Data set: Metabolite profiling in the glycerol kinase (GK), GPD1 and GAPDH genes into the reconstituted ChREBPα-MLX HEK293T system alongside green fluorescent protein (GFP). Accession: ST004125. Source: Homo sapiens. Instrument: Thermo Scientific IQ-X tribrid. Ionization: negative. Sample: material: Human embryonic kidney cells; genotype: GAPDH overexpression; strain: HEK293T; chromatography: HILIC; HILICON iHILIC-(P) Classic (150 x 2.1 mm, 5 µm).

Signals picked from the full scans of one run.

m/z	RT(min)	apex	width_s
418.096	6.92	1.3e4	9
196.028	6.92	1.3e4	9
307.060	6.95	6.1e4	9
241.012	6.95	4.8e4	9
364.092	6.95	2.1e4	15
366.026	6.95	1.6e4	6
753.075	6.95	1.4e4	6
503.112	6.95	1.3e4	9
771.062	6.95	1.2e4	9
378.097	6.97	3.2e4	12
304.071	6.97	2.9e4	14
306.100	7.00	1.2e5	9
245.095	7.00	5.5e4	6
305.104	7.00	3.4e4	9
324.087	7.00	1.5e4	8
250.039	7.00	1.4e4	9
322.095	7.02	1.3e5	8
72.009	7.02	9.6e4	11
382.104	7.02	9.4e4	8
267.065	7.02	7.5e4	8
129.019	7.02	4.5e4	11
399.095	7.02	3.7e4	6
119.048	7.02	3.6e4	9
321.098	7.02	3.1e4	8
299.025	7.02	1.9e4	8
234.044	7.02	1.5e4	8
188.056	7.02	1.4e4	12
247.093	7.02	1.3e4	8
443.121	7.02	1.2e4	9
413.110	7.05	4.2e4	6
159.030	7.05	3.3e4	8
508.128	7.05	3.2e4	8
160.061	7.05	2.8e4	17
280.104	7.05	2.4e4	21
297.076	7.05	2.0e4	8
431.091	7.05	1.9e4	17
328.125	7.05	1.9e4	8
202.035	7.05	1.7e4	14
195.059	7.05	1.6e4	8
281.021	7.05	1.2e4	8
397.116	7.07	9.4e4	8
383.114	7.07	7.6e4	8
250.093	7.07	4.0e4	8
427.126	7.07	3.0e4	25
263.016	7.07	2.5e4	9
145.014	7.07	2.4e4	9
232.082	7.07	2.3e4	8
194.049	7.07	2.1e4	8
287.037	7.07	1.9e4	11
189.077	7.07	1.7e4	9
186.088	7.07	1.5e4	8
193.035	7.07	1.3e4	17
245.043	7.10	1.4e5	8
220.028	7.10	8.5e4	8
202.018	7.10	6.8e4	8
243.027	7.10	3.8e4	11
120.012	7.10	3.4e4	8
188.067	7.10	3.1e4	8
204.033	7.10	2.9e4	9
396.119	7.10	2.6e4	9
189.040	7.10	2.3e4	23
186.041	7.10	1.9e4	8
209.066	7.10	1.7e4	8
185.057	7.10	1.6e4	11
200.056	7.12	1.7e5	8
376.136	7.12	1.5e4	9
267.072	7.15	6.0e4	9
175.061	7.15	5.0e4	8
215.037	7.15	3.0e4	11
194.906	7.15	2.1e4	17
361.007	7.15	2.0e4	11
94.983	7.15	1.5e4	15
215.043	7.15	1.4e4	14
229.029	7.15	1.3e4	8
150.023	7.18	1.8e5	8
366.109	7.18	1.1e5	12
85.029	7.18	6.5e4	21
237.055	7.18	5.6e4	9
347.075	7.18	3.9e4	15
547.169	7.18	3.5e4	11
403.555	7.18	3.1e4	8
305.064	7.18	2.7e4	8
269.088	7.18	2.7e4	15
278.981	7.18	2.5e4	12
95.014	7.18	2.3e4	17
808.118	7.18	2.3e4	8
283.030	7.18	2.2e4	15
311.099	7.18	2.2e4	8
181.014	7.18	1.9e4	9
436.113	7.18	1.5e4	8
293.010	7.18	1.4e4	9
349.072	7.18	1.3e4	12
202.072	7.20	8.1e4	8
432.129	7.20	7.8e4	8
259.057	7.20	5.7e4	8
217.083	7.20	5.0e4	14
495.164	7.20	4.0e4	6
180.088	7.20	2.1e4	6
222.062	7.20	1.8e4	17
161.009	7.20	1.5e4	6
379.105	7.20	1.4e4	6
243.098	7.20	1.2e4	20
324.123	7.20	1.1e4	6
348.106	7.23	7.1e4	6
275.088	7.23	5.3e4	9
310.114	7.23	4.1e4	8
424.127	7.23	2.7e4	6
192.087	7.23	2.6e4	11
474.109	7.23	1.6e4	8
197.808	7.25	5.6e4	8
195.811	7.25	4.5e4	8
145.051	7.25	4.3e4	12
160.842	7.25	4.2e4	9
594.182	7.25	3.8e4	8
162.839	7.25	3.5e4	11
87.009	7.31	2.0e5	25
117.019	7.31	1.6e5	11
573.127	7.31	1.4e5	6
256.076	7.31	1.3e5	9
191.020	7.31	1.2e5	9
73.029	7.31	1.1e5	6
237.124	7.31	1.1e5	7
250.093	7.31	1.1e5	6
265.148	7.31	1.1e5	21
116.960	7.31	1.1e5	7
85.004	7.31	1.0e5	28
266.088	7.31	1.0e5	6
151.013	7.31	9.7e4	8
248.973	7.31	9.6e4	15
75.009	7.31	9.4e4	15
121.029	7.31	9.4e4	31
165.019	7.31	9.0e4	11
95.980	7.31	8.8e4	19
270.812	7.31	8.6e4	18
114.902	7.31	8.0e4	19
175.061	7.31	7.7e4	7
282.065	7.31	7.7e4	9
275.054	7.31	7.4e4	6
324.087	7.31	7.1e4	8
303.032	7.31	6.2e4	8
155.059	7.31	6.1e4	7
111.020	7.31	6.0e4	28
172.958	7.31	5.4e4	18
305.045	7.31	5.3e4	6
249.109	7.31	5.0e4	6
136.052	7.31	5.0e4	7
203.056	7.31	5.0e4	6
119.035	7.31	4.7e4	21
115.040	7.31	4.6e4	39
71.515	7.31	4.1e4	6
208.934	7.31	3.7e4	4
248.023	7.31	3.6e4	9
177.040	7.31	3.6e4	15
110.072	7.31	3.5e4	7
170.997	7.31	3.4e4	18
140.072	7.31	3.3e4	7
611.083	7.31	3.2e4	4
110.025	7.31	3.2e4	28
71.516	7.31	3.1e4	8
344.110	7.31	3.1e4	6
268.103	7.31	3.1e4	6
116.928	7.31	2.9e4	6
157.050	7.31	2.9e4	20
171.077	7.31	2.8e4	8
272.054	7.31	2.8e4	4
295.807	7.31	2.8e4	27
99.020	7.31	2.7e4	18
133.014	7.31	2.7e4	16
247.039	7.31	2.7e4	4
126.056	7.31	2.6e4	12
277.050	7.31	2.6e4	6
343.091	7.31	2.6e4	6
307.033	7.31	2.6e4	9
272.150	7.31	2.6e4	6
77.970	7.31	2.5e4	15
140.996	7.31	2.5e4	23
219.051	7.31	2.5e4	9
308.042	7.31	2.4e4	4
72.993	7.31	2.4e4	13
125.024	7.31	2.3e4	23
210.931	7.31	2.2e4	4
324.016	7.31	2.2e4	4
320.092	7.31	2.2e4	12
94.030	7.31	2.2e4	16
215.056	7.31	2.1e4	20
305.099	7.31	2.1e4	12
203.103	7.31	2.1e4	8
96.045	7.31	2.1e4	9
302.055	7.31	2.1e4	8
201.040	7.31	2.1e4	14
128.072	7.31	2.0e4	7
134.865	7.31	2.0e4	11
159.066	7.31	2.0e4	6
103.999	7.31	2.0e4	10
219.045	7.31	1.9e4	8
180.059	7.31	1.9e4	17
239.077	7.31	1.9e4	6
174.049	7.31	1.9e4	9
309.171	7.31	1.8e4	12
114.061	7.31	1.6e4	18
